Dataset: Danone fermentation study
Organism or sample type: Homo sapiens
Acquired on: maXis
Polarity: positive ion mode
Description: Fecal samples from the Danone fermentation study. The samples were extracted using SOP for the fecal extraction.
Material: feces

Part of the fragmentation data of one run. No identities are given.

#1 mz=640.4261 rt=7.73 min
115.0735 / 0.059
186.9144 / 0.031
214.1328 / 0.036
217.0406 / 0.031
226.9526 / 0.032
243.1568 / 0.067
302.2140 / 0.041
325.1959 / 0.152
326.1991 / 0.035
337.1013 / 0.098
338.1066 / 0.031
505.3223 / 0.030
539.7626 / 0.030
605.9346 / 0.034
637.3904 / 0.034
637.4717 / 0.037
637.9409 / 0.065
640.4307 / 1.000

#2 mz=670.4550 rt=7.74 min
109.0265 / 0.066
216.9249 / 0.060
244.1731 / 0.062
265.1462 / 0.058
325.1954 / 0.159
327.2246 / 0.072
365.1376 / 0.233
481.3631 / 0.064
576.8160 / 0.085
633.4120 / 0.068
640.4356 / 0.078
641.3835 / 0.054
659.4633 / 0.097
667.4260 / 0.078
667.5164 / 0.171
668.4626 / 0.062
668.7390 / 0.060
670.4550 / 1.000

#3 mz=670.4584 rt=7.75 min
99.0816 / 0.035
169.0936 / 0.025
175.1341 / 0.032
177.1110 / 0.026
215.1516 / 0.025
226.9531 / 0.060
233.1767 / 0.033
312.3043 / 0.028
325.1944 / 0.024
365.1306 / 0.039
630.1786 / 0.027
667.3902 / 0.023
667.5269 / 0.064
667.9705 / 0.065
668.2782 / 0.024
668.4375 / 0.053
668.4911 / 0.041
670.4615 / 1.000

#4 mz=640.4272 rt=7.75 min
115.0822 / 0.051
117.0940 / 0.029
156.0934 / 0.033
175.1362 / 0.030
184.8895 / 0.030
185.1095 / 0.044
226.9565 / 0.056
243.1531 / 0.043
325.1996 / 0.198
337.1055 / 0.147
345.2416 / 0.037
362.8557 / 0.031
436.0226 / 0.030
458.8965 / 0.035
605.3615 / 0.032
609.4915 / 0.030
619.4166 / 0.031
640.4286 / 1.000

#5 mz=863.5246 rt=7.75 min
90.9760 / 0.023
139.1136 / 0.023
313.2609 / 0.023
322.8850 / 0.027
357.2571 / 0.035
401.2890 / 0.073
484.3828 / 0.035
550.8386 / 0.024
551.3240 / 0.049
554.0211 / 0.042
590.9382 / 0.029
723.3586 / 0.024
808.1542 / 0.025
853.8596 / 0.029
859.5383 / 0.029
860.6350 / 0.037
862.0111 / 0.027
863.5233 / 1.000

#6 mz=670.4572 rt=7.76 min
81.0283 / 0.015
117.0928 / 0.031
175.1342 / 0.035
186.1229 / 0.054
215.1440 / 0.029
216.1506 / 0.019
233.1792 / 0.016
274.9406 / 0.019
325.2141 / 0.017
332.1541 / 0.017
337.1004 / 0.034
365.1351 / 0.020
667.4017 / 0.016
667.5087 / 0.022
667.9861 / 0.031
668.4904 / 0.054
668.8346 / 0.022
670.4586 / 1.000

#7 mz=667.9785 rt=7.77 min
117.0871 / 0.264
128.9537 / 0.280
175.1326 / 0.912
186.1271 / 0.288
215.1435 / 0.336
216.1491 / 0.280
244.1679 / 0.520
360.2559 / 0.256
365.1359 / 0.952
367.9698 / 0.336
420.1760 / 0.312
447.2888 / 0.304
650.1520 / 0.280
659.4706 / 0.288
660.4941 / 0.392
665.4414 / 1.000
666.4136 / 0.304
667.9879 / 0.352

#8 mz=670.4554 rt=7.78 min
117.0898 / 0.051
175.1303 / 0.020
215.1481 / 0.018
243.1591 / 0.010
273.1872 / 0.012
302.2081 / 0.011
302.7184 / 0.017
317.1542 / 0.011
331.2057 / 0.011
337.1098 / 0.012
365.1370 / 0.019
630.0845 / 0.010
659.4772 / 0.014
667.3695 / 0.012
667.4244 / 0.017
667.9704 / 0.036
668.4738 / 0.020
670.4584 / 1.000

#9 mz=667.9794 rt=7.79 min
81.0319 / 0.570
117.0952 / 0.177
123.1172 / 0.177
124.1029 / 0.199
186.1261 / 1.000
215.1482 / 0.634
242.2714 / 0.177
271.1532 / 0.172
273.1866 / 0.226
325.2040 / 0.489
361.2343 / 0.199
365.1390 / 0.446
421.0720 / 0.183
428.8543 / 0.183
445.2873 / 0.177
665.4625 / 0.323
666.4391 / 0.177
667.9824 / 0.613

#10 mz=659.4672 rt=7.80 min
81.0336 / 0.148
99.0817 / 0.248
117.0897 / 1.000
175.1325 / 0.377
186.1329 / 0.214
213.1153 / 0.157
215.1406 / 0.308
233.1737 / 0.123
273.1881 / 0.362
311.2178 / 0.151
447.2870 / 0.201
563.3799 / 0.245
569.0957 / 0.123
622.4243 / 0.189
626.4258 / 0.129
656.4551 / 0.201
657.4631 / 0.167
659.4736 / 0.220

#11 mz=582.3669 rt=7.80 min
87.0432 / 0.215
89.0737 / 0.042
128.9524 / 0.038
177.1053 / 0.040
198.1222 / 0.043
200.1278 / 0.064
229.1420 / 0.038
284.8285 / 0.046
313.1526 / 0.034
379.9050 / 0.048
390.2903 / 0.033
443.3542 / 0.035
559.3695 / 0.133
559.8669 / 0.059
579.0094 / 0.038
580.3626 / 0.043
580.4023 / 0.044
582.3691 / 1.000

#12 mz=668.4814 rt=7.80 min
99.0798 / 0.243
117.0841 / 0.215
175.1292 / 0.178
186.1263 / 0.313
233.1702 / 0.206
238.9318 / 0.182
244.1622 / 0.187
302.2093 / 0.318
325.1933 / 0.294
331.2419 / 0.201
346.7915 / 0.234
360.2543 / 0.220
365.1296 / 0.243
389.2507 / 0.182
621.4145 / 0.220
665.4507 / 0.327
666.4216 / 0.271
668.4830 / 1.000

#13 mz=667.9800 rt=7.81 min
117.0898 / 0.445
159.1422 / 0.399
175.1311 / 1.000
215.1439 / 0.922
273.1803 / 0.547
291.2245 / 0.344
298.1648 / 0.289
365.1392 / 0.289
366.1371 / 0.289
371.2433 / 0.344
447.2976 / 0.406
563.3792 / 0.500
659.4619 / 0.469
660.4854 / 0.453
664.4664 / 0.297
665.4296 / 0.406
665.4719 / 0.297
667.9834 / 0.977

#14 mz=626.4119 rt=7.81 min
81.0324 / 0.038
133.0720 / 0.051
173.1121 / 0.041
185.1137 / 0.062
206.1391 / 0.094
215.1182 / 0.055
215.1633 / 0.054
226.9618 / 0.067
261.1044 / 0.045
272.1817 / 0.052
332.2066 / 0.045
364.8905 / 0.054
367.2650 / 0.038
429.2722 / 0.048
623.3510 / 0.061
623.4026 / 0.062
624.6340 / 0.057
626.4106 / 1.000

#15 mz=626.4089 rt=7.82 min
117.0860 / 0.040
200.1246 / 0.054
200.9597 / 0.038
204.9185 / 0.066
226.9545 / 0.043
229.1394 / 0.053
233.1746 / 0.036
234.1350 / 0.041
243.1203 / 0.061
581.0032 / 0.043
587.3832 / 0.043
603.4144 / 0.041
603.9148 / 0.071
623.3495 / 0.048
623.9518 / 0.109
624.3403 / 0.063
624.4430 / 0.059
626.4107 / 1.000

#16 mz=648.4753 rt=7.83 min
99.0790 / 0.066
117.0911 / 0.315
129.0928 / 0.035
137.1050 / 0.048
140.0708 / 0.033
158.9661 / 0.051
166.1339 / 0.045
175.1347 / 0.155
233.1687 / 0.071
297.2139 / 0.035
335.1948 / 0.038
335.2271 / 0.048
337.1033 / 1.000
338.1022 / 0.116
339.1220 / 0.041
645.4911 / 0.113
645.9614 / 0.038
646.4249 / 0.051

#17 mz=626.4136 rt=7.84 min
99.0769 / 0.038
200.1216 / 0.047
226.9474 / 0.033
323.2362 / 0.035
325.1996 / 0.051
340.3582 / 0.033
352.9025 / 0.030
354.8858 / 0.038
420.8820 / 0.050
430.9082 / 0.032
603.4025 / 0.060
603.9109 / 0.040
621.4242 / 0.026
623.4102 / 0.056
624.3547 / 0.044
624.4437 / 0.048
624.8830 / 0.032
626.4113 / 1.000

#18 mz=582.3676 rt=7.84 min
80.9455 / 0.030
87.0426 / 0.026
88.0458 / 0.028
131.0878 / 0.026
171.1166 / 0.031
205.8145 / 0.036
249.1143 / 0.029
254.8999 / 0.035
309.8782 / 0.034
344.2585 / 0.030
388.8517 / 0.027
514.8521 / 0.031
568.4625 / 0.029
577.3960 / 0.029
579.3842 / 0.071
579.9007 / 0.031
580.4322 / 0.039
582.3669 / 1.000

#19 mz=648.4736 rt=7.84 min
99.0807 / 0.063
108.0868 / 0.056
117.0897 / 0.144
137.1089 / 0.088
149.0084 / 0.047
166.1285 / 0.100
175.1345 / 0.140
191.1067 / 0.048
226.9513 / 0.059
315.2200 / 0.048
337.1056 / 1.000
338.1109 / 0.257
375.1855 / 0.057
619.0777 / 0.048
629.4150 / 0.051
645.5170 / 0.056
646.4467 / 0.048
646.4812 / 0.067

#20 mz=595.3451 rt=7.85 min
125.0047 / 0.017
149.0545 / 0.029
153.0603 / 0.020
159.1415 / 0.023
179.1433 / 0.019
212.9676 / 0.019
321.8619 / 0.020
345.7281 / 0.019
367.2153 / 0.019
436.4154 / 0.022
454.7755 / 0.022
465.2151 / 0.021
494.8141 / 0.019
539.2784 / 0.090
575.4809 / 0.025
593.2941 / 0.037
593.3860 / 0.044
595.3499 / 1.000

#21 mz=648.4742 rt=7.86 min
115.0811 / 0.046
117.0873 / 0.093
137.1083 / 0.089
175.1323 / 0.084
189.1276 / 0.040
204.1502 / 0.050
207.0018 / 0.062
233.1761 / 0.104
262.1903 / 0.039
273.2273 / 0.048
320.8814 / 0.040
337.1034 / 1.000
338.1048 / 0.168
483.3455 / 0.060
645.4262 / 0.041
645.4920 / 0.109
646.4399 / 0.059
646.4952 / 0.078

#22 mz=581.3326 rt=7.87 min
84.0509 / 0.129
87.0421 / 0.174
177.1004 / 0.144
183.1017 / 0.124
184.8907 / 0.139
271.0588 / 0.139
273.0169 / 0.139
313.1959 / 0.129
316.9929 / 0.154
319.2252 / 0.149
337.1018 / 0.244
486.7303 / 0.119
506.3698 / 0.124
529.3748 / 0.124
559.3702 / 0.313
559.8531 / 0.184
562.2859 / 0.129
581.3318 / 1.000

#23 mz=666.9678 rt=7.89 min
117.0915 / 0.552
175.1316 / 0.336
187.1313 / 0.336
200.9537 / 0.578
244.1730 / 0.517
272.8344 / 0.336
281.8801 / 0.345
325.2014 / 1.000
365.1416 / 0.405
563.3774 / 0.336
566.0778 / 0.422
620.3937 / 0.440
663.3915 / 0.422
663.4478 / 0.422
663.9516 / 0.646
664.4125 / 0.345
664.4518 / 0.483
665.4156 / 0.646

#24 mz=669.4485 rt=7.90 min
117.0916 / 0.060
185.1114 / 0.033
215.1471 / 0.034
226.9468 / 0.022
272.1745 / 0.023
302.2061 / 0.023
331.2213 / 0.028
365.1320 / 0.034
407.2168 / 0.069
621.4214 / 0.042
666.4262 / 0.038
666.7189 / 0.022
666.9825 / 0.034
667.1007 / 0.022
667.3987 / 0.024
667.4745 / 0.038
667.5172 / 0.027
669.4498 / 1.000

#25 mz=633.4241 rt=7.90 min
81.0324 / 0.082
133.0907 / 0.085
158.9640 / 0.097
215.1163 / 0.079
226.9515 / 0.212
245.1967 / 0.085
294.9437 / 0.082
352.2323 / 0.088
362.9221 / 0.121
368.9080 / 0.106
405.1935 / 0.088
417.3178 / 0.091
430.8597 / 0.085
430.9075 / 0.100
557.3079 / 0.097
631.3970 / 0.115
631.4601 / 0.182
633.4178 / 1.000

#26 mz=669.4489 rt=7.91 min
175.1385 / 0.037
197.1129 / 0.040
215.1415 / 0.039
226.9444 / 0.067
243.1591 / 0.048
251.2028 / 0.033
271.1566 / 0.035
302.2109 / 0.036
337.1053 / 0.039
407.1828 / 0.042
407.2078 / 0.035
524.0212 / 0.037
666.9618 / 0.056
667.0823 / 0.048
667.3952 / 0.067
667.4343 / 0.069
667.4701 / 0.055
669.4473 / 1.000

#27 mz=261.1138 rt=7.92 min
180.0782 / 0.087
217.1554 / 0.054
261.1112 / 1.000

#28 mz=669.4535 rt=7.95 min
99.0828 / 0.036
117.0890 / 0.030
151.0061 / 0.034
185.1088 / 0.031
214.1391 / 0.049
325.1983 / 0.051
337.1085 / 0.040
365.1367 / 0.107
430.2724 / 0.032
503.3176 / 0.030
569.3275 / 0.032
619.9153 / 0.034
666.9297 / 0.041
666.9746 / 0.091
667.0598 / 0.032
667.4033 / 0.067
667.5017 / 0.042
669.4493 / 1.000

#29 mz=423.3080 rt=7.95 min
80.9513 / 0.070
125.0204 / 0.053
137.1260 / 0.064
158.9570 / 0.046
180.9858 / 0.066
191.1638 / 0.051
223.1155 / 0.057
315.8374 / 0.051
336.1729 / 0.046
341.2986 / 0.055
354.9948 / 0.046
367.1683 / 0.048
379.3245 / 0.079
406.7859 / 0.066
419.0363 / 0.108
421.2237 / 0.200
421.2846 / 0.057
423.3082 / 1.000

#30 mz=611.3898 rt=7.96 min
87.0438 / 0.218
99.0827 / 0.052
200.9533 / 0.052
226.1109 / 0.034
283.1575 / 0.029
311.2846 / 0.031
337.1056 / 0.033
404.9090 / 0.029
568.3807 / 0.030
588.4019 / 0.048
588.8969 / 0.029
608.0451 / 0.041
608.7088 / 0.045
608.9054 / 0.100
609.2990 / 0.048
609.3643 / 0.065
609.4189 / 0.036
611.3871 / 1.000

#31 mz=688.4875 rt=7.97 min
81.0283 / 0.205
115.0731 / 0.182
117.0895 / 1.000
118.0932 / 0.182
157.1024 / 0.281
159.1422 / 0.164
175.1318 / 0.479
184.8908 / 0.151
186.1225 / 0.449
215.1467 / 0.308
273.1906 / 0.253
291.2156 / 0.151
335.2105 / 0.137
401.2419 / 0.137
420.8922 / 0.171
680.4729 / 0.154
685.4296 / 0.199
686.4609 / 0.164

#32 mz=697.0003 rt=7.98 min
117.0902 / 0.512
131.0296 / 0.213
186.1233 / 0.317
215.1746 / 0.201
240.1724 / 0.219
244.1632 / 0.281
273.1880 / 0.201
337.1047 / 0.787
365.7295 / 0.244
447.2877 / 0.250
648.0283 / 0.207
661.3463 / 0.232
670.0703 / 0.226
688.4833 / 0.396
688.9703 / 0.232
693.3610 / 0.226
694.5259 / 0.219
697.0028 / 1.000

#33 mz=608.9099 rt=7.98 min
81.0308 / 0.992
87.0441 / 1.000
117.0946 / 0.264
200.9535 / 0.455
203.1286 / 0.496
226.1137 / 0.248
229.1376 / 0.248
233.1736 / 0.331
258.1688 / 0.281
277.7330 / 0.264
288.8802 / 0.298
337.1085 / 0.521
605.3983 / 0.364
605.5311 / 0.281
606.4348 / 0.322
606.7516 / 0.281
607.3937 / 0.281
608.9098 / 0.760

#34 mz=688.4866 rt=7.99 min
81.0316 / 0.288
117.0900 / 1.000
175.1329 / 0.375
176.1351 / 0.141
186.1251 / 0.748
215.1477 / 0.399
233.1769 / 0.297
244.1664 / 0.447
273.1823 / 0.221
302.2107 / 0.131
313.1984 / 0.108
389.2505 / 0.184
447.2899 / 0.117
505.3390 / 0.166
563.3831 / 0.147
679.4619 / 0.115
686.4651 / 0.113
688.4940 / 0.141

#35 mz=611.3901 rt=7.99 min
81.0307 / 0.053
87.0435 / 0.127
197.1114 / 0.024
200.1209 / 0.058
200.9548 / 0.052
201.0058 / 0.025
201.1219 / 0.023
257.2023 / 0.034
282.8353 / 0.029
336.9352 / 0.038
404.9135 / 0.029
588.8727 / 0.024
608.3912 / 0.035
608.9075 / 0.053
609.3333 / 0.032
609.4063 / 0.029
609.4758 / 0.044
611.3890 / 1.000

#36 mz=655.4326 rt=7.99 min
87.0468 / 0.033
90.9767 / 0.051
119.0292 / 0.043
145.0885 / 0.038
158.9632 / 0.038
164.0797 / 0.059
213.1161 / 0.042
214.1153 / 0.033
235.1880 / 0.062
337.1022 / 0.239
338.1100 / 0.350
429.2765 / 0.047
625.0130 / 0.040
652.0818 / 0.069
652.4025 / 0.173
653.0756 / 0.042
653.4531 / 0.214
655.4323 / 1.000

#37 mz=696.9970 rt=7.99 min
117.0939 / 0.307
157.1222 / 0.216
175.1344 / 0.551
215.1387 / 0.250
226.9494 / 0.648
233.1798 / 0.398
244.1593 / 0.216
302.2051 / 0.352
337.1177 / 0.330
365.1277 / 0.244
372.2416 / 0.193
389.2491 / 0.199
447.2898 / 0.432
563.3891 / 0.244
621.4305 / 0.210
688.4900 / 0.409
694.4622 / 0.324
696.9996 / 1.000

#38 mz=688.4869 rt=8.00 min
81.0318 / 0.320
117.0889 / 1.000
175.1325 / 0.913
186.1237 / 0.859
215.1464 / 0.644
233.1744 / 0.431
235.1674 / 0.258
244.1621 / 0.341
273.1888 / 0.662
274.1879 / 0.225
302.2059 / 0.329
447.2829 / 0.249
505.3315 / 0.329
563.3748 / 0.291
621.4109 / 0.284
679.4670 / 0.237
685.4591 / 0.299
686.4470 / 0.314

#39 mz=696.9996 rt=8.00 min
117.0908 / 0.449
175.1310 / 0.178
186.1225 / 0.505
215.1444 / 0.160
226.9489 / 0.282
233.1723 / 0.206
244.1654 / 0.157
255.1539 / 0.181
337.1024 / 0.279
389.2627 / 0.359
447.2953 / 0.324
563.3858 / 0.195
621.4123 / 0.171
688.4814 / 0.167
688.9778 / 0.401
694.9710 / 0.216
695.4446 / 0.275
696.9978 / 1.000

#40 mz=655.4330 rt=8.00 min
87.0378 / 0.021
163.0771 / 0.018
253.8796 / 0.018
316.7105 / 0.028
337.1054 / 0.185
338.1053 / 0.107
339.0923 / 0.037
488.3807 / 0.020
632.4242 / 0.031
632.9294 / 0.048
638.5712 / 0.031
639.5255 / 0.022
649.3948 / 0.018
652.4098 / 0.036
652.7521 / 0.031
652.9505 / 0.020
653.0891 / 0.025
655.4333 / 1.000

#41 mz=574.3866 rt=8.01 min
85.1031 / 0.059
99.0821 / 0.055
206.1376 / 0.069
242.8335 / 0.053
261.1032 / 0.057
263.1085 / 0.071
317.2127 / 0.065
337.1004 / 0.212
425.2830 / 0.059
458.8843 / 0.061
465.3740 / 0.065
528.3210 / 0.055
529.2618 / 0.055
539.3580 / 0.051
571.3943 / 0.078
571.8821 / 0.057
572.3782 / 0.082
574.3913 / 1.000

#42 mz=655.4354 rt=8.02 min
195.0977 / 0.032
203.1311 / 0.036
258.1434 / 0.031
258.1714 / 0.035
337.1046 / 0.097
338.1040 / 0.212
339.1137 / 0.057
357.2627 / 0.035
403.2688 / 0.042
608.3903 / 0.043
620.4264 / 0.035
622.4308 / 0.036
623.1331 / 0.031
632.4243 / 0.047
653.0699 / 0.049
653.4336 / 0.054
653.4944 / 0.035
655.4324 / 1.000

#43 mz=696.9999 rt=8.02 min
117.0871 / 0.207
157.1042 / 0.204
175.1307 / 0.234
186.1236 / 0.314
226.9537 / 0.247
271.1546 / 0.184
273.1825 / 0.184
302.2130 / 0.268
302.7054 / 0.234
337.0979 / 0.324
389.2546 / 0.378
447.2934 / 0.231
448.2943 / 0.201
563.3765 / 0.224
622.4211 / 0.181
688.9879 / 0.274
689.5039 / 0.184
697.0052 / 1.000

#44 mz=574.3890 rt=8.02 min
99.0787 / 0.142
101.0946 / 0.063
186.9109 / 0.107
261.1078 / 0.190
264.1868 / 0.085
336.9362 / 0.054
337.1069 / 0.335
365.1249 / 0.061
390.9038 / 0.059
436.8628 / 0.085
465.9848 / 0.068
484.8471 / 0.054
515.3514 / 0.072
571.3499 / 0.085
571.8556 / 0.096
572.3516 / 0.065
572.3894 / 0.070
574.3856 / 1.000

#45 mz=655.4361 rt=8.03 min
87.0450 / 0.063
132.9878 / 0.047
167.1107 / 0.047
175.1382 / 0.057
200.1271 / 0.063
203.1385 / 0.053
229.1437 / 0.062
264.1835 / 0.039
277.2286 / 0.066
337.1055 / 0.324
338.1044 / 0.419
339.1000 / 0.046
632.4305 / 0.048
652.7683 / 0.088
652.9598 / 0.055
653.3877 / 0.058
653.5560 / 0.039
655.4326 / 1.000

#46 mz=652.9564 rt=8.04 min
87.0453 / 0.046
240.8395 / 0.025
287.1856 / 0.022
335.2131 / 0.027
337.0420 / 0.024
337.1046 / 1.000
338.1066 / 0.111
339.1096 / 0.039
523.2747 / 0.022
586.9846 / 0.029
625.3514 / 0.028
649.4306 / 0.031
650.4084 / 0.023
650.7535 / 0.021
652.9547 / 0.043

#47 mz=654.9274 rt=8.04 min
226.9478 / 0.095
258.1712 / 0.050
337.1049 / 1.000
338.1078 / 0.472
339.1092 / 0.083
379.9187 / 0.049
418.2575 / 0.050
477.3058 / 0.044
582.3766 / 0.044
602.2594 / 0.046
610.7139 / 0.044
632.9286 / 0.049
639.1389 / 0.044
652.0964 / 0.084
652.3849 / 0.053
652.4736 / 0.060
652.9299 / 0.072
654.9247 / 0.292

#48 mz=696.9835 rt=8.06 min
99.0812 / 0.370
157.1200 / 0.521
175.1313 / 1.000
186.1255 / 0.739
251.1863 / 0.454
273.1660 / 0.403
299.7371 / 0.504
302.2109 / 0.908
313.1965 / 0.487
331.2336 / 0.403
389.2483 / 0.370
389.2681 / 0.378
505.3442 / 0.672
563.3834 / 0.580
622.4255 / 0.370
693.3775 / 0.395
693.4404 / 0.437
695.4749 / 0.496

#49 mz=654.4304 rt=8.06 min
81.0325 / 0.040
87.0429 / 0.023
185.1152 / 0.024
200.1214 / 0.023
226.9567 / 0.024
337.1050 / 1.000
338.1086 / 0.245
339.0706 / 0.027
398.2201 / 0.024
472.3381 / 0.022
556.3188 / 0.024
635.4573 / 0.033
650.7746 / 0.021
652.0782 / 0.041
652.3928 / 0.057
652.4427 / 0.061
652.7444 / 0.035
654.4271 / 0.119

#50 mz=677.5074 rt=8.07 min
115.0733 / 0.055
117.0912 / 0.088
175.1376 / 0.068
184.8899 / 0.064
186.1170 / 0.057
200.9493 / 0.130
226.9478 / 0.112
247.1387 / 0.080
262.2006 / 0.064
336.2164 / 0.057
337.1072 / 0.794
338.1151 / 0.155
365.0791 / 0.166
365.1346 / 1.000
366.1354 / 0.157
437.1884 / 0.068
540.9020 / 0.055
542.4169 / 0.054

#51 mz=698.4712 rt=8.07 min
117.0907 / 0.035
175.1317 / 0.027
186.1256 / 0.045
215.1440 / 0.023
226.9531 / 0.053
233.1759 / 0.027
244.1597 / 0.034
273.1857 / 0.047
291.2133 / 0.024
302.2123 / 0.026
337.1134 / 0.043
418.3108 / 0.030
430.9132 / 0.045
566.8814 / 0.034
621.4127 / 0.033
696.0021 / 0.035
696.5002 / 0.054
698.4713 / 1.000

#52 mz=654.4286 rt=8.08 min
158.9423 / 0.029
159.1041 / 0.023
200.9447 / 0.027
226.9366 / 0.026
271.1493 / 0.023
293.0732 / 0.028
337.0251 / 0.021
337.1045 / 1.000
338.1048 / 0.307
426.8287 / 0.030
432.8826 / 0.027
651.4290 / 0.046
651.4791 / 0.037
652.0395 / 0.023
652.3864 / 0.022
652.4402 / 0.037
652.5065 / 0.025
654.4273 / 0.093

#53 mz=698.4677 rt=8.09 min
115.0747 / 0.056
116.0799 / 0.020
117.0929 / 0.029
185.1167 / 0.022
193.1422 / 0.017
214.1343 / 0.025
226.9544 / 0.033
311.2918 / 0.028
331.2289 / 0.031
337.1029 / 0.077
504.5282 / 0.019
505.3337 / 0.021
561.3605 / 0.024
662.0132 / 0.021
696.0065 / 0.027
696.4795 / 0.026
696.5227 / 0.021
698.4703 / 1.000

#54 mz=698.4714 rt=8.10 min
115.0559 / 0.020
115.0760 / 0.028
158.9633 / 0.021
185.1148 / 0.035
186.1255 / 0.019
235.1676 / 0.023
244.1653 / 0.023
331.2273 / 0.023
337.1082 / 0.022
423.0574 / 0.018
430.9158 / 0.038
566.8867 / 0.026
662.9354 / 0.019
695.4706 / 0.025
695.9944 / 0.032
696.4979 / 0.068
696.5535 / 0.024
698.4683 / 1.000

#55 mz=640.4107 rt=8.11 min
87.0461 / 0.109
101.0740 / 0.026
203.1286 / 0.031
311.2256 / 0.027
325.2039 / 0.067
326.2024 / 0.056
337.1043 / 0.065
338.1272 / 0.034
357.1860 / 0.032
387.2466 / 0.031
406.1930 / 0.028
570.5082 / 0.034
617.4036 / 0.045
637.3860 / 0.071
637.4830 / 0.042
637.9413 / 0.099
638.4407 / 0.076
640.4096 / 1.000

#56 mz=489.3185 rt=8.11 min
81.0687 / 0.054
90.9750 / 0.044
157.1248 / 0.044
177.1542 / 0.050
216.9243 / 0.078
220.9342 / 0.044
269.0559 / 0.064
310.9609 / 0.044
337.1103 / 0.052
382.1199 / 0.052
421.9121 / 0.052
430.3024 / 0.054
443.3589 / 0.046
445.2820 / 0.068
486.3449 / 0.044
487.3192 / 0.074
487.3719 / 0.114
489.3192 / 1.000

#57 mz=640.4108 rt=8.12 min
87.0436 / 0.051
90.9816 / 0.018
145.0853 / 0.031
200.1096 / 0.028
203.1273 / 0.034
258.1673 / 0.020
270.1535 / 0.019
325.1940 / 0.074
337.1078 / 0.058
338.1066 / 0.017
526.8488 / 0.017
602.2523 / 0.019
617.9139 / 0.024
637.3903 / 0.041
637.4676 / 0.021
637.9218 / 0.042
638.4432 / 0.067
640.4079 / 1.000

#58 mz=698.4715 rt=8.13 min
90.9769 / 0.033
145.0994 / 0.032
175.1337 / 0.066
226.9515 / 0.053
233.1786 / 0.028
337.1054 / 0.061
384.3287 / 0.098
385.3334 / 0.039
388.2544 / 0.027
430.9026 / 0.032
445.2771 / 0.032
563.3687 / 0.028
665.5911 / 0.056
683.6190 / 0.036
684.6133 / 0.035
696.0023 / 0.035
696.4994 / 0.033
698.4716 / 1.000

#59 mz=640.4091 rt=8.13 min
87.0435 / 0.117
203.1248 / 0.032
204.1322 / 0.017
229.1317 / 0.013
287.1798 / 0.019
325.1986 / 0.069
326.2035 / 0.023
337.1057 / 0.072
338.1097 / 0.018
389.9790 / 0.016
598.6904 / 0.017
617.4101 / 0.014
618.9165 / 0.015
637.4031 / 0.029
637.9316 / 0.136
638.3764 / 0.018
638.4305 / 0.118
640.4064 / 1.000

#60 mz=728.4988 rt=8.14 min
118.0882 / 0.016
175.1331 / 0.021
215.1427 / 0.029
226.9284 / 0.017
233.1720 / 0.020
323.0490 / 0.018
360.2668 / 0.018
447.2940 / 0.018
716.7213 / 0.016
718.0043 / 0.021
724.6087 / 0.099
724.9729 / 0.021
725.4706 / 0.038
725.6061 / 0.093
725.9647 / 0.030
726.0182 / 0.033
726.5212 / 0.041
728.4987 / 1.000

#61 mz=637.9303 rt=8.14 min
87.0446 / 1.000
101.0992 / 0.246
158.9634 / 0.171
164.1146 / 0.154
200.1224 / 0.200
226.9612 / 0.363
258.1651 / 0.492
287.1822 / 0.213
325.1566 / 0.183
325.1998 / 0.583
337.0992 / 0.596
496.8420 / 0.142
571.2422 / 0.137
615.4168 / 0.188
617.4152 / 0.292
617.8947 / 0.367
635.4367 / 0.162
637.9328 / 0.767

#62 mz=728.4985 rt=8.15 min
81.0305 / 0.012
117.0928 / 0.019
175.1313 / 0.017
186.1290 / 0.015
273.1872 / 0.015
302.2038 / 0.011
447.2952 / 0.012
717.5178 / 0.013
718.0054 / 0.013
724.5881 / 0.015
724.6059 / 0.018
724.9706 / 0.024
725.4789 / 0.016
725.5942 / 0.016
725.9636 / 0.015
726.0153 / 0.027
726.5253 / 0.060
728.4984 / 1.000

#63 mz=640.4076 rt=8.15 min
87.0439 / 0.073
198.8195 / 0.019
203.1311 / 0.017
243.9374 / 0.016
322.8906 / 0.025
325.1950 / 0.037
337.0995 / 0.080
338.1049 / 0.021
465.7827 / 0.016
487.2914 / 0.017
589.2436 / 0.017
617.4092 / 0.019
620.6202 / 0.024
636.9221 / 0.029
637.9405 / 0.089
638.4364 / 0.047
638.6203 / 0.022
640.4077 / 1.000

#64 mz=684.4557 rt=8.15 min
87.0448 / 0.068
200.1242 / 0.083
201.1233 / 0.039
214.1373 / 0.063
216.9760 / 0.039
337.1073 / 0.044
338.1133 / 0.082
365.1344 / 0.042
366.1361 / 0.070
387.2299 / 0.045
661.4379 / 0.047
661.9537 / 0.046
673.9636 / 0.044
680.9615 / 0.057
681.4042 / 0.046
681.9911 / 0.117
682.4822 / 0.151
684.4518 / 1.000

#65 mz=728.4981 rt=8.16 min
117.0906 / 0.008
175.1263 / 0.008
186.1215 / 0.009
215.1443 / 0.016
244.1677 / 0.026
291.2169 / 0.011
331.2227 / 0.011
387.2332 / 0.007
621.4209 / 0.007
717.5060 / 0.009
724.4651 / 0.018
724.6174 / 0.014
724.9685 / 0.020
725.4106 / 0.007
725.4671 / 0.016
726.0237 / 0.059
726.5274 / 0.038
728.4984 / 1.000

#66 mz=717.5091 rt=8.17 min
87.0409 / 0.143
96.0712 / 0.152
117.0914 / 0.854
175.1341 / 1.000
186.1225 / 0.672
215.1447 / 0.322
233.1741 / 0.489
244.1657 / 0.389
273.1927 / 0.304
291.2201 / 0.231
307.2807 / 0.140
389.2494 / 0.167
418.3093 / 0.137
505.3382 / 0.234
563.3773 / 0.195
684.4760 / 0.228
715.5463 / 0.143
717.5146 / 0.298

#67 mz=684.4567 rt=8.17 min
157.1205 / 0.032
200.1173 / 0.030
226.9520 / 0.040
284.9254 / 0.036
313.1984 / 0.036
338.1054 / 0.032
345.7292 / 0.030
357.2830 / 0.038
366.1361 / 0.031
442.8830 / 0.032
661.4630 / 0.050
661.9588 / 0.032
680.9501 / 0.073
681.9767 / 0.097
682.4045 / 0.041
682.4752 / 0.053
682.6517 / 0.033
684.4598 / 1.000

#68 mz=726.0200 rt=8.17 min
90.9794 / 0.192
117.0908 / 0.319
175.1308 / 0.478
186.1241 / 0.221
215.1404 / 0.188
216.9231 / 0.192
271.1500 / 0.239
273.1856 / 0.192
447.2906 / 0.330
447.3385 / 0.196
505.3320 / 0.304
563.3713 / 0.246
723.3940 / 0.565
723.5261 / 0.391
723.6011 / 0.790
724.3837 / 0.467
724.4662 / 0.924
726.0192 / 1.000

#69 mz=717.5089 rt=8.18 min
81.0322 / 0.228
101.0930 / 0.127
117.0905 / 0.685
118.0954 / 0.136
175.1326 / 0.588
186.1251 / 1.000
215.1425 / 0.350
226.9516 / 0.117
244.1672 / 0.343
251.1843 / 0.159
273.1835 / 0.144
302.7070 / 0.129
331.2347 / 0.127
389.2468 / 0.144
447.2939 / 0.131
563.3827 / 0.127
621.4097 / 0.127
684.4452 / 0.186

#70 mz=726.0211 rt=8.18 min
117.0886 / 0.422
186.1251 / 0.243
215.1497 / 0.196
233.1737 / 0.216
244.1661 / 0.236
429.2810 / 0.203
505.3261 / 0.355
563.3761 / 0.203
593.3260 / 0.199
621.3239 / 0.389
661.4497 / 0.199
679.4703 / 0.189
723.3954 / 0.645
723.5286 / 0.236
723.5997 / 0.568
724.3939 / 0.472
724.4769 / 1.000
726.0185 / 0.950

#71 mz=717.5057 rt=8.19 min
81.0311 / 0.396
99.0813 / 0.739
101.0971 / 0.198
117.0907 / 0.891
118.0936 / 0.217
175.1326 / 0.980
186.1251 / 1.000
215.1446 / 0.785
233.1715 / 0.389
244.1652 / 0.728
273.1878 / 0.798
302.2056 / 0.278
331.2289 / 0.461
389.2484 / 0.346
505.3432 / 0.348
563.3762 / 0.248
621.4344 / 0.244
715.4802 / 0.287

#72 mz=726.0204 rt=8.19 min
117.0892 / 0.454
175.1299 / 0.228
215.1424 / 0.207
233.1731 / 0.253
244.1665 / 0.299
273.1933 / 0.239
331.2095 / 0.201
389.2462 / 0.231
447.2908 / 0.285
505.3247 / 0.321
563.3733 / 0.296
717.5171 / 0.323
718.0150 / 0.234
723.3798 / 0.386
723.6097 / 0.190
724.3932 / 0.253
724.4666 / 0.769
726.0192 / 1.000

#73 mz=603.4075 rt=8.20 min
162.9032 / 0.037
261.1054 / 0.044
264.1801 / 0.033
362.9263 / 0.034
365.1418 / 0.050
436.8725 / 0.034
448.2654 / 0.044
468.2739 / 0.040
487.8462 / 0.035
571.3974 / 0.040
574.4896 / 0.033
600.4277 / 0.058
600.8956 / 0.037
601.0644 / 0.037
601.3255 / 0.040
601.3989 / 0.038
601.4418 / 0.048
603.4079 / 1.000

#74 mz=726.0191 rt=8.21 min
117.0900 / 0.229
175.1342 / 0.411
186.1180 / 0.193
244.1657 / 0.289
313.1946 / 0.252
331.2340 / 0.327
389.2562 / 0.195
447.2936 / 0.245
563.3769 / 0.216
621.4275 / 0.182
717.5053 / 0.207
722.5870 / 0.504
723.3970 / 0.459
723.5441 / 0.241
723.5868 / 0.302
724.3866 / 0.200
724.4645 / 0.802
726.0239 / 1.000
